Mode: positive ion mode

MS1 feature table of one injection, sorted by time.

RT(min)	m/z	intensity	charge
0.48	112.960	1.0e1	-
0.49	139.965	1.4e1	-
0.50	186.959	2.5e1	-
0.50	135.949	1.7e1	-
0.51	117.936	2.0e1	-
0.51	303.881	6.1e0	-
0.52	149.955	8.1e0	-
0.52	115.970	8.1e0	-
0.53	158.003	1.3e1	-
0.53	146.947	9.1e0	-
0.54	114.968	1.4e1	-
0.55	154.960	6.1e0	-
0.56	236.934	7.1e0	-
0.57	102.013	6.1e0	-
0.58	118.938	1.1e1	-
0.58	130.005	8.8e0	-
0.59	159.966	1.1e1	-
0.59	112.959	9.1e0	-
0.59	107.956	8.1e0	-
0.59	101.965	7.1e0	-
0.60	140.970	1.0e1	-
0.63	142.974	1.3e1	-
0.63	139.022	9.1e0	-
0.63	115.966	8.5e0	-
0.63	303.894	7.1e0	-
0.64	143.958	2.7e1	-
0.64	241.883	1.0e1	-
0.65	118.945	1.4e1	-
0.65	111.028	9.3e0	-
0.65	195.913	7.1e0	-
0.68	146.163	3.6e1	-
0.69	209.940	9.1e0	-
0.70	450.899	5.0e1	-
0.70	272.941	2.7e1	-
0.70	752.851	2.3e1	-
0.70	636.825	1.2e1	-
0.71	673.832	4.8e1	-
0.71	612.881	4.4e1	-
0.71	123.042	3.8e1	-
0.71	132.999	3.2e1	1
0.71	115.989	3.1e1	-
0.71	222.907	2.9e1	-
0.71	481.858	2.2e1	-
0.71	702.781	1.7e1	-
0.71	586.863	1.3e1	-
0.71	170.067	1.1e1	-
0.71	653.827	9.1e0	-
0.72	256.944	2.8e1	-
0.72	149.954	2.8e1	-
0.72	116.988	2.4e1	-
0.72	130.018	2.2e1	-
0.72	110.264	1.8e1	-
0.73	527.885	4.9e1	-
0.73	672.833	4.8e1	-
0.73	105.005	3.3e1	-
0.78	1083.481	5.1e1	-
0.79	1470.291	5.0e1	-
0.79	1173.441	4.7e1	-
0.79	999.526	4.5e1	-
0.79	1620.231	4.4e1	-
0.85	291.131	3.2e1	-
0.85	258.110	2.7e1	-
0.85	131.054	3.8e1	-
0.87	118.085	2.9e1	-
0.88	262.106	2.9e1	-
0.88	204.872	1.4e1	-
0.88	114.968	6.1e0	-
0.90	249.038	3.4e1	-
0.91	247.044	4.6e1	-
0.93	1751.044	3.5e1	-
0.94	204.086	3.4e1	-
0.94	666.169	2.9e1	-
0.94	1038.327	2.7e1	-
0.95	219.100	3.0e1	-
0.95	867.773	2.7e1	-
0.95	1126.319	2.5e1	-
0.95	120.066	2.5e1	-
0.96	1080.257	4.2e1	-
0.96	115.038	3.0e1	-
0.96	189.037	2.1e1	-
0.96	525.658	3.8e1	-
0.96	1407.916	2.9e1	-
0.96	381.548	2.5e1	-
0.96	1179.250	2.0e1	-
0.96	1140.263	1.4e1	-
0.97	577.098	4.0e1	-
0.97	146.093	3.3e1	-
0.97	354.104	3.1e1	-
0.98	777.119	4.5e1	-
0.98	397.043	3.2e1	-
0.98	106.050	2.3e1	-
0.99	799.123	2.8e1	-
0.99	105.112	1.1e1	-
1.00	509.034	1.1e1	-
1.01	874.062	3.2e1	-
1.01	102.053	2.0e1	-
1.01	519.005	1.9e1	-
1.01	494.006	1.9e1	-
1.01	265.009	1.8e1	-
1.01	603.086	1.5e1	-
